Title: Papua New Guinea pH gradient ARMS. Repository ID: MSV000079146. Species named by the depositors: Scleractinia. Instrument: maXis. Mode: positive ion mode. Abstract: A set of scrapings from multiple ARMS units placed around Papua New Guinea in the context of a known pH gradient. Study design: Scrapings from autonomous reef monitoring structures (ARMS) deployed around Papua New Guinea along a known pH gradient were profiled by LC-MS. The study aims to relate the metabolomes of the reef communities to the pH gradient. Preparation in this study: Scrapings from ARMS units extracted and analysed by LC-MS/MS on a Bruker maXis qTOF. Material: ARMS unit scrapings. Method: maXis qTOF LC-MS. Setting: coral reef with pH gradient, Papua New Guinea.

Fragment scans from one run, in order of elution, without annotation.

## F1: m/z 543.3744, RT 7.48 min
95.087, 0.138 / 111.043, 0.131 / 133.103, 0.277 / 158.967, 0.138 / 177.053, 0.135 / 195.065, 0.131 / 196.092, 0.129 / 201.005, 0.133 / 253.095, 0.131 / 256.143, 0.135 / 289.191, 0.135 / 314.129, 0.142 / 339.158, 0.138 / 341.175, 0.140 / 369.335, 0.188 / 406.350, 0.131 / 409.300, 0.170 / 442.488, 0.146 / 494.287, 0.129 / 511.343, 0.341 / 540.532, 0.142 / 543.378, 1.000

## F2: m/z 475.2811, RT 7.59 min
149.130, 0.028 / 158.967, 0.029 / 163.149, 0.030 / 165.986, 0.028 / 173.085, 0.027 / 175.039, 0.033 / 190.127, 0.028 / 200.951, 0.030 / 225.157, 0.039 / 226.117, 0.028 / 237.031, 0.028 / 246.121, 0.028 / 304.209, 0.029 / 317.177, 0.027 / 319.037, 0.030 / 335.186, 0.030 / 338.192, 0.027 / 371.166, 0.034 / 459.414, 0.034 / 461.113, 0.027 / 473.288, 0.045 / 475.281, 1.000

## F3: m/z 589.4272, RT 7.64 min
111.078, 0.101 / 150.089, 0.113 / 155.084, 0.108 / 158.969, 0.120 / 162.139, 0.104 / 163.113, 0.095 / 187.145, 0.115 / 223.208, 0.095 / 226.955, 0.109 / 289.154, 0.101 / 291.147, 0.126 / 315.127, 0.102 / 323.196, 0.118 / 397.188, 0.104 / 412.358, 0.101 / 432.410, 0.122 / 479.254, 0.136 / 505.326, 0.106 / 507.310, 0.280 / 509.300, 0.122 / 555.158, 0.095 / 589.432, 1.000

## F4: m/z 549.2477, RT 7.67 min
109.104, 0.100 / 111.118, 0.124 / 115.076, 0.091 / 124.119, 0.080 / 141.092, 0.076 / 142.937, 0.110 / 153.162, 0.082 / 162.131, 0.076 / 229.119, 0.114 / 262.914, 0.188 / 267.133, 0.076 / 269.039, 0.149 / 300.181, 0.092 / 311.102, 0.078 / 361.384, 0.082 / 379.084, 0.091 / 439.300, 0.146 / 464.199, 0.083 / 522.254, 0.142 / 546.401, 0.149 / 547.407, 0.155 / 549.249, 1.000

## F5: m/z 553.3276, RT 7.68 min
101.059, 0.107 / 171.119, 0.124 / 181.160, 0.128 / 194.160, 0.130 / 203.067, 0.107 / 246.105, 0.113 / 265.953, 0.107 / 271.073, 0.138 / 283.004, 0.118 / 285.212, 0.115 / 313.040, 0.142 / 333.131, 0.111 / 337.251, 0.111 / 347.192, 0.113 / 359.152, 0.113 / 387.342, 0.109 / 403.275, 0.113 / 440.314, 0.113 / 550.245, 0.120 / 550.278, 0.151 / 551.260, 0.214 / 553.327, 1.000

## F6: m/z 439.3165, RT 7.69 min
105.065, 0.167 / 119.087, 0.258 / 143.080, 0.119 / 145.100, 0.141 / 147.117, 0.181 / 151.113, 0.184 / 155.089, 0.106 / 161.132, 0.125 / 163.147, 0.150 / 189.165, 0.223 / 197.131, 0.114 / 199.147, 0.119 / 200.159, 0.122 / 218.176, 0.109 / 241.040, 0.116 / 277.706, 0.116 / 297.225, 0.152 / 404.363, 0.112 / 419.335, 0.184 / 424.256, 0.106 / 437.333, 0.203 / 439.318, 1.000

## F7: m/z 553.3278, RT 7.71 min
94.116, 0.155 / 106.077, 0.130 / 119.049, 0.134 / 119.088, 0.121 / 146.067, 0.115 / 184.086, 0.123 / 203.076, 0.128 / 216.088, 0.117 / 272.133, 0.128 / 283.698, 0.130 / 299.197, 1.000 / 300.197, 0.166 / 317.135, 0.155 / 331.194, 0.136 / 353.214, 0.130 / 405.233, 0.143 / 419.111, 0.136 / 439.321, 0.117 / 550.239, 0.166 / 551.263, 0.236 / 551.312, 0.170 / 553.330, 0.892

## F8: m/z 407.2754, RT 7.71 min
95.086, 0.193 / 105.067, 0.161 / 107.084, 0.138 / 113.061, 0.138 / 127.110, 0.147 / 141.064, 0.152 / 169.051, 0.201 / 177.162, 0.172 / 201.121, 0.172 / 226.162, 0.170 / 233.189, 0.187 / 251.183, 0.141 / 271.247, 0.141 / 277.193, 0.155 / 281.174, 0.161 / 281.216, 0.147 / 293.175, 0.218 / 295.145, 0.325 / 318.039, 0.213 / 327.208, 0.178 / 405.297, 0.155 / 407.274, 1.000

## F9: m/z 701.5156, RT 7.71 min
122.090, 0.131 / 294.947, 0.139 / 301.259, 0.136 / 315.185, 0.134 / 319.275, 0.131 / 372.240, 0.134 / 418.286, 0.134 / 423.219, 0.178 / 429.259, 0.139 / 437.300, 0.151 / 453.237, 0.131 / 468.286, 0.131 / 507.839, 0.139 / 519.369, 0.156 / 556.491, 0.153 / 572.244, 0.139 / 613.452, 0.156 / 635.263, 0.178 / 636.266, 0.139 / 684.270, 0.136 / 699.161, 0.144 / 701.514, 1.000

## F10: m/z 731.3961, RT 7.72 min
128.952, 0.142 / 155.067, 0.163 / 183.884, 0.159 / 193.119, 0.133 / 311.194, 0.258 / 311.247, 0.133 / 313.276, 0.135 / 371.200, 0.192 / 386.278, 0.137 / 403.208, 0.135 / 407.182, 0.171 / 426.201, 0.137 / 429.272, 0.265 / 445.218, 0.121 / 455.290, 0.123 / 459.260, 0.163 / 596.281, 0.135 / 608.252, 0.145 / 640.161, 0.133 / 713.384, 0.145 / 729.485, 0.145 / 731.400, 1.000

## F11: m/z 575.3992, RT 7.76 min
135.116, 0.077 / 183.118, 0.074 / 235.125, 0.065 / 257.180, 0.067 / 277.192, 0.089 / 299.194, 1.000 / 300.201, 0.232 / 301.197, 0.076 / 307.127, 0.196 / 311.190, 0.062 / 318.692, 0.064 / 323.194, 0.277 / 373.224, 0.086 / 385.233, 0.065 / 407.262, 0.062 / 446.171, 0.065 / 491.367, 0.069 / 516.237, 0.067 / 533.290, 0.064 / 534.283, 0.066 / 573.423, 0.071 / 575.391, 0.109

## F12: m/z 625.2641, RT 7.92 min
325.210, 1.000 / 326.214, 0.129 / 327.222, 0.119 / 343.194, 0.557 / 344.198, 0.265 / 349.211, 0.558 / 350.212, 0.111 / 361.202, 0.129 / 362.208, 0.141 / 503.315, 0.103 / 537.256, 0.111 / 538.254, 0.146 / 547.227, 0.127 / 548.236, 0.101 / 565.246, 0.246 / 566.253, 0.133 / 605.462, 0.123 / 607.257, 0.133 / 608.255, 0.178 / 622.400, 0.154 / 623.395, 0.172 / 625.270, 0.847

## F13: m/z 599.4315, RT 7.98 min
129.982, 0.159 / 133.064, 0.131 / 141.066, 0.148 / 147.083, 0.129 / 173.077, 0.150 / 207.120, 0.143 / 225.118, 0.131 / 263.156, 0.136 / 309.109, 0.173 / 310.173, 0.134 / 319.195, 0.433 / 319.872, 0.145 / 320.201, 0.148 / 324.208, 0.136 / 325.210, 0.361 / 337.204, 1.000 / 338.209, 0.225 / 463.191, 0.148 / 498.206, 0.157 / 521.320, 0.382 / 522.330, 0.178 / 527.402, 0.131

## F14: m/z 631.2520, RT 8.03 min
175.094, 0.144 / 221.173, 0.178 / 257.180, 0.146 / 274.875, 0.142 / 293.150, 0.510 / 349.218, 0.193 / 359.218, 0.715 / 363.248, 0.155 / 466.229, 0.151 / 533.313, 0.155 / 537.227, 1.000 / 538.235, 0.323 / 548.343, 0.170 / 555.241, 0.429 / 557.246, 0.236 / 571.225, 0.183 / 581.210, 0.208 / 587.264, 0.280 / 588.271, 0.161 / 613.239, 0.357 / 629.384, 0.221 / 631.248, 0.507

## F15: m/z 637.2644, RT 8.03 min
167.108, 0.198 / 226.950, 0.330 / 318.223, 0.198 / 326.236, 0.201 / 473.182, 0.241 / 505.214, 0.195 / 517.313, 0.393 / 532.240, 0.254 / 559.236, 1.000 / 560.246, 0.456 / 561.218, 0.248 / 573.230, 0.228 / 587.231, 0.218 / 588.234, 0.330 / 614.417, 0.218 / 614.881, 0.208 / 619.262, 0.990 / 620.263, 0.637 / 621.247, 0.234 / 635.263, 0.634 / 635.344, 0.234 / 637.266, 0.274

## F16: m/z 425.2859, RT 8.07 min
111.119, 0.130 / 142.080, 0.154 / 159.092, 0.148 / 160.116, 0.151 / 167.108, 0.190 / 176.081, 0.163 / 191.111, 0.145 / 194.105, 0.193 / 205.120, 0.163 / 206.153, 0.142 / 207.175, 0.148 / 226.054, 0.142 / 226.129, 0.169 / 238.934, 0.127 / 268.182, 0.151 / 331.224, 0.157 / 340.204, 0.139 / 350.162, 0.124 / 357.239, 0.218 / 365.216, 0.124 / 423.302, 0.175 / 425.288, 1.000

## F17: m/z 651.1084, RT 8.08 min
226.948, 0.142 / 287.192, 0.078 / 313.211, 0.134 / 331.122, 0.080 / 335.213, 0.084 / 347.296, 0.092 / 349.208, 0.176 / 352.171, 0.082 / 381.196, 0.134 / 397.204, 0.075 / 444.176, 0.075 / 449.181, 0.135 / 469.337, 0.080 / 512.325, 0.075 / 529.333, 0.119 / 530.314, 0.112 / 573.235, 0.098 / 630.289, 0.081 / 648.494, 0.108 / 649.113, 0.415 / 649.285, 0.357 / 651.115, 1.000

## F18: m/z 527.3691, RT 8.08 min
90.982, 0.190 / 131.083, 0.139 / 168.084, 0.184 / 169.128, 0.201 / 174.952, 0.155 / 177.112, 0.136 / 197.072, 0.174 / 198.976, 0.142 / 221.040, 0.134 / 262.038, 0.150 / 279.257, 0.142 / 317.131, 0.134 / 325.215, 0.337 / 384.301, 0.118 / 400.288, 0.131 / 447.320, 0.128 / 451.209, 0.155 / 469.331, 0.142 / 497.230, 0.136 / 508.350, 0.160 / 525.312, 0.126 / 527.372, 1.000

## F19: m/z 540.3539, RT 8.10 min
124.079, 0.027 / 158.954, 0.027 / 166.086, 0.028 / 197.094, 0.029 / 200.949, 0.037 / 253.041, 0.031 / 261.226, 0.029 / 271.116, 0.027 / 280.093, 0.042 / 282.268, 0.029 / 294.987, 0.027 / 336.929, 0.038 / 344.128, 0.040 / 350.902, 0.031 / 366.266, 0.027 / 399.221, 0.032 / 457.219, 0.032 / 470.339, 0.045 / 480.492, 0.038 / 497.312, 0.035 / 498.492, 0.036 / 540.358, 1.000

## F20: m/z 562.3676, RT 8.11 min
192.945, 0.142 / 199.102, 0.131 / 220.162, 0.157 / 220.933, 0.115 / 222.198, 0.160 / 226.948, 0.165 / 243.940, 0.121 / 288.924, 0.220 / 289.922, 0.147 / 306.114, 0.126 / 357.927, 0.129 / 421.236, 0.131 / 424.895, 0.142 / 442.329, 0.194 / 459.405, 0.142 / 473.361, 0.194 / 483.143, 0.147 / 484.728, 0.157 / 542.134, 0.131 / 559.413, 0.181 / 560.536, 0.231 / 562.367, 1.000

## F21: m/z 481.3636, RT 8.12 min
125.059, 0.149 / 127.041, 0.120 / 173.098, 0.091 / 198.129, 0.112 / 227.015, 0.098 / 261.223, 0.085 / 313.124, 0.087 / 326.211, 0.085 / 345.274, 0.098 / 351.223, 0.137 / 355.255, 0.108 / 374.262, 0.098 / 378.784, 0.093 / 401.340, 0.251 / 425.375, 0.100 / 435.944, 0.087 / 447.282, 0.100 / 462.331, 0.089 / 463.346, 0.131 / 465.293, 0.087 / 478.344, 0.149 / 481.370, 1.000

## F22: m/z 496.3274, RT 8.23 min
135.055, 0.111 / 136.121, 0.111 / 152.041, 0.114 / 158.966, 0.212 / 163.035, 0.116 / 211.132, 0.120 / 224.942, 0.116 / 226.949, 0.316 / 244.974, 0.143 / 288.935, 0.136 / 294.943, 0.129 / 301.169, 0.116 / 358.236, 0.129 / 393.228, 0.125 / 398.705, 0.131 / 428.868, 0.120 / 451.252, 0.125 / 457.232, 0.116 / 457.337, 0.163 / 463.286, 0.131 / 475.380, 0.118 / 496.331, 1.000

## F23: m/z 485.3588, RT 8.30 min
109.099, 0.140 / 117.070, 0.143 / 135.082, 0.106 / 145.101, 0.117 / 145.127, 0.121 / 167.108, 0.132 / 175.141, 0.119 / 199.150, 0.140 / 201.129, 0.115 / 239.100, 0.111 / 300.099, 0.102 / 301.201, 0.208 / 303.220, 0.138 / 323.173, 0.109 / 357.239, 0.183 / 363.267, 0.125 / 375.287, 0.109 / 389.149, 0.111 / 445.360, 0.121 / 483.348, 0.196 / 483.364, 0.340 / 485.360, 1.000

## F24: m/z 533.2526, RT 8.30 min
95.084, 0.159 / 151.129, 0.136 / 152.060, 0.136 / 184.884, 0.129 / 193.088, 0.133 / 235.110, 0.129 / 257.160, 0.126 / 257.247, 0.145 / 279.226, 0.260 / 313.200, 0.131 / 333.254, 0.126 / 343.213, 0.138 / 375.218, 0.129 / 419.330, 0.126 / 466.444, 0.129 / 467.244, 0.145 / 506.241, 0.140 / 515.246, 0.650 / 516.257, 0.129 / 531.345, 0.131 / 531.406, 0.154 / 533.260, 1.000

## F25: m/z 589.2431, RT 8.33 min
193.166, 0.106 / 255.205, 0.115 / 295.179, 0.159 / 303.248, 0.117 / 313.207, 0.131 / 318.195, 0.118 / 331.215, 0.360 / 373.296, 0.106 / 451.141, 0.124 / 460.288, 0.115 / 483.222, 0.231 / 484.222, 0.124 / 485.245, 0.110 / 496.214, 0.117 / 511.204, 0.140 / 513.212, 0.120 / 529.203, 0.120 / 533.270, 0.156 / 543.242, 0.148 / 587.229, 0.594 / 587.345, 0.127 / 589.243, 1.000

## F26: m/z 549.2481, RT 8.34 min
122.097, 0.036 / 129.056, 0.029 / 161.117, 0.033 / 204.047, 0.031 / 254.205, 0.029 / 263.131, 0.031 / 273.181, 0.029 / 408.195, 0.029 / 467.251, 0.033 / 476.223, 0.214 / 477.218, 0.063 / 478.238, 0.042 / 483.399, 0.030 / 489.234, 0.047 / 503.245, 0.192 / 504.253, 0.096 / 505.249, 0.062 / 521.255, 0.407 / 522.264, 0.031 / 534.231, 0.041 / 547.407, 0.030 / 549.251, 1.000

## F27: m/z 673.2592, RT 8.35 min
123.046, 0.178 / 194.937, 0.185 / 225.163, 0.188 / 262.925, 0.450 / 277.955, 0.188 / 301.219, 0.218 / 336.935, 0.211 / 339.195, 0.171 / 339.230, 0.185 / 404.912, 0.215 / 468.308, 0.195 / 517.292, 0.218 / 561.507, 0.171 / 610.256, 0.188 / 637.173, 0.168 / 642.242, 0.171 / 642.408, 0.198 / 657.414, 0.507 / 670.428, 0.272 / 670.934, 0.181 / 671.502, 1.000 / 673.269, 0.691

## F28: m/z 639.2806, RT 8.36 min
251.179, 0.052 / 274.169, 0.045 / 355.235, 0.040 / 371.222, 0.053 / 384.285, 0.052 / 465.122, 0.050 / 465.231, 0.056 / 466.228, 0.043 / 480.257, 0.075 / 481.253, 0.048 / 521.260, 0.086 / 563.270, 0.045 / 565.244, 0.402 / 566.252, 0.206 / 567.244, 0.055 / 580.269, 0.396 / 581.275, 0.192 / 607.260, 0.146 / 608.262, 0.061 / 609.259, 0.061 / 637.264, 0.071 / 639.283, 1.000

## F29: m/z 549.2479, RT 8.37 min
247.287, 0.080 / 339.243, 0.085 / 353.323, 0.072 / 373.208, 0.085 / 431.691, 0.087 / 446.222, 0.072 / 453.368, 0.073 / 476.222, 0.288 / 477.217, 0.067 / 477.256, 0.098 / 481.256, 0.117 / 481.365, 0.128 / 503.249, 0.151 / 504.255, 0.165 / 505.256, 0.147 / 506.266, 0.068 / 521.258, 0.270 / 522.264, 0.207 / 531.226, 0.090 / 534.239, 0.141 / 546.364, 0.082 / 549.253, 1.000

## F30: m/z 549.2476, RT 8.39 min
106.950, 0.097 / 109.107, 0.092 / 119.088, 0.111 / 119.951, 0.103 / 230.169, 0.108 / 274.133, 0.097 / 328.224, 0.098 / 333.174, 0.095 / 364.706, 0.118 / 383.170, 0.102 / 477.267, 0.211 / 478.254, 0.123 / 487.361, 0.094 / 503.239, 0.214 / 504.248, 0.160 / 505.249, 0.123 / 506.267, 0.126 / 521.258, 0.106 / 523.263, 0.123 / 531.236, 0.097 / 547.374, 0.155 / 549.251, 1.000

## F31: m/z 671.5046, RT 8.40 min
116.086, 0.149 / 217.096, 0.143 / 231.093, 0.151 / 283.249, 0.168 / 285.219, 0.159 / 295.090, 0.159 / 327.226, 0.257 / 328.229, 0.273 / 333.098, 0.151 / 339.206, 0.157 / 353.174, 0.157 / 361.214, 0.168 / 367.200, 0.141 / 387.197, 0.143 / 566.360, 0.151 / 583.304, 0.146 / 599.400, 0.157 / 629.450, 0.211 / 633.411, 0.157 / 657.423, 0.341 / 668.362, 0.162 / 671.509, 1.000

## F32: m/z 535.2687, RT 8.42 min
104.110, 0.069 / 135.124, 0.039 / 152.154, 0.038 / 154.089, 0.046 / 176.120, 0.047 / 264.939, 0.039 / 301.193, 0.041 / 325.248, 0.050 / 327.234, 0.045 / 333.211, 0.037 / 350.262, 0.039 / 434.248, 0.048 / 462.229, 0.039 / 466.337, 0.037 / 475.428, 0.041 / 477.341, 0.036 / 507.268, 0.100 / 507.297, 0.065 / 508.265, 0.055 / 508.312, 0.037 / 533.263, 0.069 / 535.272, 1.000

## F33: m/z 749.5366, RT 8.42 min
158.964, 0.206 / 171.125, 0.216 / 319.211, 0.213 / 321.245, 0.174 / 327.222, 0.477 / 328.229, 0.199 / 376.186, 0.185 / 377.244, 0.188 / 393.200, 0.185 / 397.339, 0.240 / 417.186, 0.206 / 423.322, 0.213 / 427.237, 0.178 / 437.383, 0.192 / 455.277, 0.237 / 463.205, 0.275 / 513.393, 0.213 / 534.249, 0.178 / 563.333, 0.185 / 565.371, 0.178 / 730.455, 0.178 / 749.540, 1.000

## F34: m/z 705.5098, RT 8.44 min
107.090, 0.035 / 132.983, 0.043 / 217.104, 0.035 / 300.906, 0.037 / 321.226, 0.035 / 325.234, 0.034 / 328.223, 0.053 / 333.239, 0.037 / 377.290, 0.038 / 379.303, 0.038 / 397.348, 0.041 / 405.238, 0.035 / 421.272, 0.035 / 435.271, 0.041 / 437.201, 0.041 / 557.242, 0.041 / 589.195, 0.059 / 638.428, 0.039 / 675.897, 0.041 / 703.405, 0.082 / 703.919, 0.035 / 705.513, 1.000

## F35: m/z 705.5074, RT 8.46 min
143.147, 0.149 / 158.962, 0.141 / 175.110, 0.135 / 183.118, 0.146 / 189.121, 0.151 / 195.137, 0.135 / 222.225, 0.141 / 226.950, 0.334 / 243.170, 0.154 / 265.165, 0.183 / 275.185, 0.156 / 295.155, 0.159 / 327.224, 0.164 / 349.952, 0.154 / 351.280, 0.186 / 391.327, 0.172 / 402.309, 0.162 / 425.264, 0.156 / 433.260, 0.141 / 463.196, 0.149 / 499.168, 0.141 / 705.512, 1.000

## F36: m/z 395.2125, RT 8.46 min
109.105, 0.183 / 133.098, 0.162 / 161.122, 0.198 / 177.133, 0.137 / 185.098, 0.192 / 207.120, 0.134 / 225.127, 0.159 / 230.190, 0.195 / 261.133, 0.162 / 264.084, 0.137 / 277.219, 0.159 / 295.114, 0.137 / 326.667, 0.140 / 327.164, 0.198 / 327.224, 1.000 / 327.780, 0.159 / 328.234, 0.131 / 330.155, 0.137 / 342.248, 0.140 / 351.313, 0.128 / 362.676, 0.140 / 393.215, 0.342

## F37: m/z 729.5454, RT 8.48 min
236.914, 0.037 / 283.172, 0.034 / 319.183, 0.041 / 335.300, 0.046 / 338.163, 0.047 / 359.254, 0.040 / 373.282, 0.040 / 389.217, 0.037 / 395.214, 0.047 / 417.259, 0.034 / 429.284, 0.037 / 437.879, 0.033 / 487.361, 0.039 / 522.220, 0.043 / 525.157, 0.033 / 627.171, 0.042 / 661.492, 0.104 / 662.590, 0.040 / 676.478, 0.049 / 713.516, 0.034 / 721.849, 0.033 / 729.552, 1.000

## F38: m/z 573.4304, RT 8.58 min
150.126, 0.100 / 175.039, 0.109 / 223.051, 0.100 / 243.059, 0.118 / 247.203, 0.159 / 251.262, 0.123 / 285.121, 0.091 / 299.203, 0.105 / 313.118, 0.102 / 315.238, 0.100 / 327.218, 0.091 / 355.248, 0.107 / 375.318, 0.121 / 459.350, 0.112 / 475.358, 0.093 / 481.191, 0.091 / 488.236, 0.116 / 570.884, 0.157 / 571.235, 0.109 / 571.392, 0.102 / 571.716, 0.100 / 573.438, 1.000

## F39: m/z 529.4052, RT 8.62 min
158.047, 0.175 / 158.965, 0.140 / 162.022, 0.152 / 193.185, 0.181 / 200.951, 0.155 / 245.135, 0.164 / 264.925, 0.184 / 267.129, 0.123 / 327.222, 0.137 / 329.248, 0.132 / 332.277, 0.140 / 363.172, 0.158 / 378.915, 0.146 / 381.162, 0.129 / 417.181, 0.155 / 417.221, 0.155 / 418.242, 0.161 / 469.302, 0.135 / 471.369, 0.143 / 473.290, 0.155 / 485.376, 0.149 / 529.405, 1.000

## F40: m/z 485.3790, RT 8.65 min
295.110, 0.053 / 305.984, 0.041 / 365.657, 0.072 / 411.312, 0.071 / 419.318, 0.035 / 427.319, 0.038 / 447.319, 0.076 / 463.281, 0.049 / 465.224, 0.045 / 469.345, 0.049 / 470.372, 0.032 / 482.251, 0.028 / 482.303, 0.044 / 483.263, 0.044 / 483.340, 0.115 / 485.382, 1.000

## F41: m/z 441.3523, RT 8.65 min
99.048, 0.060 / 112.999, 0.043 / 140.066, 0.063 / 147.117, 0.073 / 200.974, 0.069 / 235.134, 0.059 / 239.993, 0.046 / 313.251, 0.053 / 341.228, 0.060 / 367.112, 0.063 / 381.302, 0.065 / 412.079, 0.037 / 420.178, 0.024 / 423.219, 0.039 / 439.232, 0.042 / 439.336, 0.037 / 441.353, 1.000

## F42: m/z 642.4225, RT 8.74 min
121.072, 0.485 / 146.100, 0.554 / 226.956, 0.594 / 291.161, 0.564 / 292.099, 0.465 / 293.148, 0.960 / 294.950, 0.475 / 303.917, 0.545 / 341.236, 1.000 / 373.247, 0.545 / 375.314, 0.445 / 423.260, 0.495 / 438.207, 0.475 / 441.112, 0.545 / 505.505, 0.436 / 575.094, 0.624 / 603.284, 0.475 / 605.461, 0.485 / 636.926, 0.505 / 639.868, 0.564 / 640.296, 0.455 / 640.895, 0.515

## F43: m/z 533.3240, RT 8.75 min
134.999, 0.127 / 142.939, 0.428 / 153.125, 0.105 / 158.962, 0.135 / 173.082, 0.149 / 191.066, 0.120 / 200.952, 0.130 / 202.962, 0.174 / 226.961, 0.125 / 250.181, 0.147 / 262.915, 0.095 / 269.153, 0.088 / 289.256, 0.115 / 350.846, 0.095 / 410.336, 0.093 / 451.378, 0.103 / 465.331, 0.081 / 465.374, 0.098 / 477.325, 0.095 / 529.122, 0.088 / 531.366, 0.120 / 533.325, 1.000

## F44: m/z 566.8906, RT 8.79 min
142.940, 0.140 / 150.130, 0.203 / 158.964, 0.228 / 165.125, 0.214 / 166.087, 0.206 / 219.180, 0.154 / 226.951, 1.000 / 237.156, 0.168 / 263.199, 0.170 / 294.042, 0.176 / 315.146, 0.135 / 327.179, 0.327 / 352.231, 0.176 / 362.922, 0.267 / 377.210, 0.162 / 380.239, 0.162 / 388.856, 0.162 / 430.906, 0.157 / 441.338, 0.135 / 484.374, 0.146 / 505.045, 0.168 / 554.746, 0.162

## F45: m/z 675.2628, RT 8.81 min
189.118, 0.081 / 197.983, 0.079 / 200.952, 0.179 / 226.951, 0.100 / 265.963, 0.095 / 285.155, 0.088 / 307.222, 0.084 / 336.935, 0.150 / 337.933, 0.103 / 365.315, 0.083 / 377.275, 0.119 / 404.916, 0.131 / 407.140, 0.245 / 408.145, 0.141 / 409.134, 0.088 / 447.897, 0.109 / 498.482, 0.079 / 498.926, 0.098 / 654.209, 0.083 / 666.755, 0.091 / 673.540, 0.090 / 675.268, 1.000

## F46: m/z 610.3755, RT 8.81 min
155.176, 0.186 / 180.117, 0.234 / 200.951, 0.722 / 226.949, 0.302 / 270.977, 0.271 / 293.146, 0.220 / 317.180, 0.200 / 321.266, 0.186 / 336.928, 0.414 / 341.214, 0.349 / 404.919, 0.407 / 477.211, 0.319 / 531.373, 0.197 / 537.247, 0.183 / 576.386, 1.000 / 576.885, 0.501 / 577.062, 0.197 / 577.383, 0.444 / 577.890, 0.203 / 580.888, 0.186 / 608.335, 0.193 / 608.382, 0.203

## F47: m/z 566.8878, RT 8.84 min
105.069, 0.181 / 120.003, 0.136 / 142.935, 0.133 / 144.082, 0.181 / 151.146, 0.167 / 158.963, 0.625 / 219.068, 0.136 / 226.948, 1.000 / 226.991, 0.175 / 239.177, 0.124 / 243.207, 0.130 / 277.172, 0.285 / 294.946, 0.161 / 307.871, 0.130 / 367.911, 0.144 / 393.215, 0.223 / 457.342, 0.130 / 532.352, 0.268 / 532.869, 0.144 / 533.356, 0.144 / 564.288, 0.133 / 565.283, 0.127

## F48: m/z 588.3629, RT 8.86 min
145.118, 0.137 / 157.098, 0.180 / 158.962, 0.137 / 216.926, 0.161 / 226.948, 0.314 / 264.204, 0.182 / 293.148, 0.198 / 441.262, 0.161 / 446.323, 0.166 / 448.352, 0.137 / 455.867, 0.137 / 457.185, 0.137 / 518.388, 0.153 / 554.286, 0.292 / 554.376, 1.000 / 554.869, 0.322 / 555.381, 0.405 / 555.859, 0.260 / 585.276, 0.137 / 585.787, 0.166 / 586.285, 0.169 / 588.369, 0.196

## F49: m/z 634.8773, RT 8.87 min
156.077, 0.168 / 158.963, 0.277 / 226.952, 0.277 / 227.953, 0.165 / 242.922, 0.195 / 259.140, 0.168 / 293.155, 0.143 / 294.935, 0.143 / 342.207, 0.156 / 356.198, 0.149 / 362.927, 1.000 / 363.245, 0.143 / 430.919, 0.524 / 450.064, 0.146 / 455.345, 0.195 / 532.364, 0.219 / 566.149, 0.198 / 568.276, 0.192 / 632.464, 0.156 / 632.538, 0.186 / 633.284, 0.213 / 633.303, 0.159

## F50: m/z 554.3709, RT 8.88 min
128.957, 0.080 / 129.983, 0.058 / 144.933, 0.063 / 197.085, 0.076 / 200.948, 0.117 / 223.092, 0.058 / 226.949, 0.063 / 227.952, 0.080 / 237.190, 0.058 / 269.203, 0.065 / 277.156, 0.099 / 280.900, 0.142 / 352.896, 0.080 / 353.903, 0.086 / 365.300, 0.087 / 369.297, 0.085 / 488.350, 0.110 / 489.261, 0.063 / 510.264, 0.062 / 551.298, 0.100 / 551.347, 0.058 / 554.369, 1.000

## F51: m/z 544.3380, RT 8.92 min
135.008, 0.076 / 200.948, 0.111 / 201.952, 0.100 / 237.116, 0.094 / 241.136, 0.083 / 268.958, 0.127 / 270.183, 0.083 / 270.985, 0.073 / 321.188, 0.089 / 350.344, 0.109 / 408.337, 0.078 / 475.284, 0.080 / 477.223, 0.125 / 501.415, 0.073 / 510.351, 0.817 / 510.847, 1.000 / 511.353, 0.198 / 511.853, 0.103 / 512.346, 0.082 / 521.342, 0.111 / 541.293, 0.096 / 541.370, 0.076

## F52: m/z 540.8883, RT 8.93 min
121.065, 0.132 / 153.063, 0.147 / 158.964, 0.121 / 200.953, 0.895 / 201.960, 0.121 / 217.118, 0.138 / 226.951, 0.194 / 265.958, 0.134 / 268.945, 0.116 / 270.977, 0.130 / 281.253, 0.112 / 315.117, 0.134 / 336.927, 0.534 / 419.282, 0.118 / 497.328, 0.107 / 506.401, 0.107 / 508.362, 0.100 / 510.174, 0.116 / 510.347, 1.000 / 510.840, 0.257 / 512.379, 0.103 / 515.375, 0.103

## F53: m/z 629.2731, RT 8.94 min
149.096, 0.089 / 158.961, 0.138 / 176.977, 0.079 / 200.956, 0.077 / 226.958, 0.077 / 288.916, 0.074 / 338.126, 0.097 / 352.893, 0.076 / 417.344, 0.084 / 429.268, 0.076 / 461.339, 0.096 / 491.295, 0.074 / 526.302, 0.086 / 547.347, 0.091 / 547.430, 0.120 / 558.394, 0.086 / 562.366, 0.079 / 562.403, 0.082 / 589.086, 0.094 / 627.071, 0.086 / 627.241, 0.262 / 629.272, 1.000

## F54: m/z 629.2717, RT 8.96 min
158.965, 0.171 / 200.952, 0.099 / 233.112, 0.121 / 288.934, 0.091 / 323.180, 0.139 / 325.183, 0.103 / 341.206, 0.105 / 356.257, 0.095 / 369.166, 0.117 / 429.213, 0.103 / 488.354, 0.105 / 489.339, 0.113 / 547.346, 0.165 / 547.401, 0.105 / 548.329, 0.099 / 571.362, 0.113 / 588.331, 0.103 / 611.455, 0.095 / 627.266, 0.193 / 627.478, 0.105 / 627.658, 0.093 / 629.271, 1.000

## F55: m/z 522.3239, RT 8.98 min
142.939, 0.324 / 144.932, 0.367 / 193.193, 0.164 / 217.128, 0.176 / 247.923, 0.164 / 254.147, 0.170 / 265.960, 0.139 / 325.273, 0.210 / 405.336, 0.133 / 452.253, 0.176 / 488.330, 1.000 / 488.831, 0.386 / 489.036, 0.154 / 489.286, 0.151 / 489.334, 0.228 / 489.837, 0.133 / 490.331, 0.210 / 494.362, 0.127 / 497.318, 0.238 / 502.395, 0.133 / 519.530, 0.139 / 520.426, 0.133

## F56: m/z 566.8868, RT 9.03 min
113.071, 0.099 / 158.963, 0.312 / 173.082, 0.078 / 200.945, 0.082 / 226.950, 1.000 / 227.885, 0.080 / 227.951, 0.099 / 230.990, 0.099 / 259.931, 0.080 / 277.172, 0.110 / 297.875, 0.071 / 313.303, 0.080 / 327.151, 0.092 / 366.898, 0.068 / 417.217, 0.068 / 439.215, 0.071 / 444.310, 0.084 / 466.327, 0.066 / 466.825, 0.103 / 487.258, 0.077 / 501.351, 0.084 / 529.245, 0.068

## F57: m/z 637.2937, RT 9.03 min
158.964, 0.393 / 200.956, 0.135 / 211.134, 0.125 / 226.949, 1.000 / 251.116, 0.135 / 265.116, 0.143 / 265.962, 0.145 / 294.877, 0.130 / 294.942, 0.334 / 333.210, 0.133 / 343.218, 0.163 / 357.215, 0.166 / 370.785, 0.133 / 387.204, 0.166 / 516.322, 0.275 / 518.341, 0.130 / 541.428, 0.135 / 545.243, 0.219 / 567.307, 0.145 / 605.279, 0.161 / 612.379, 0.145 / 635.251, 0.145

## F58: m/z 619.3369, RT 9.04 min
129.982, 0.167 / 135.003, 0.158 / 142.937, 0.141 / 151.075, 0.184 / 200.953, 0.234 / 205.083, 0.158 / 226.946, 0.186 / 293.151, 0.136 / 303.185, 0.175 / 336.926, 0.153 / 346.217, 0.150 / 347.262, 0.141 / 349.179, 0.229 / 350.179, 0.158 / 357.249, 0.158 / 397.224, 0.136 / 467.321, 0.147 / 503.149, 0.150 / 503.319, 0.226 / 545.243, 0.147 / 601.486, 0.150 / 619.334, 1.000

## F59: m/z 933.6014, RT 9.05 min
158.963, 0.265 / 201.954, 0.160 / 226.950, 0.389 / 243.931, 0.265 / 341.151, 0.233 / 355.262, 0.160 / 404.899, 0.189 / 485.933, 0.164 / 498.908, 0.204 / 610.274, 0.160 / 612.513, 0.193 / 629.254, 0.167 / 635.901, 0.171 / 676.889, 0.164 / 774.848, 0.204 / 802.388, 0.207 / 865.625, 1.000 / 866.633, 0.618 / 867.638, 0.255 / 887.582, 0.200 / 931.569, 0.171 / 931.612, 0.207

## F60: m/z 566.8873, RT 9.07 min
158.963, 0.222 / 160.973, 0.080 / 196.973, 0.061 / 197.136, 0.080 / 217.154, 0.061 / 223.113, 0.072 / 226.951, 1.000 / 227.956, 0.133 / 271.119, 0.066 / 276.927, 0.072 / 309.245, 0.085 / 337.200, 0.077 / 357.919, 0.073 / 362.926, 0.069 / 373.231, 0.058 / 449.283, 0.054 / 479.332, 0.078 / 489.375, 0.053 / 533.250, 0.060 / 533.815, 0.053 / 564.403, 0.076 / 564.443, 0.069
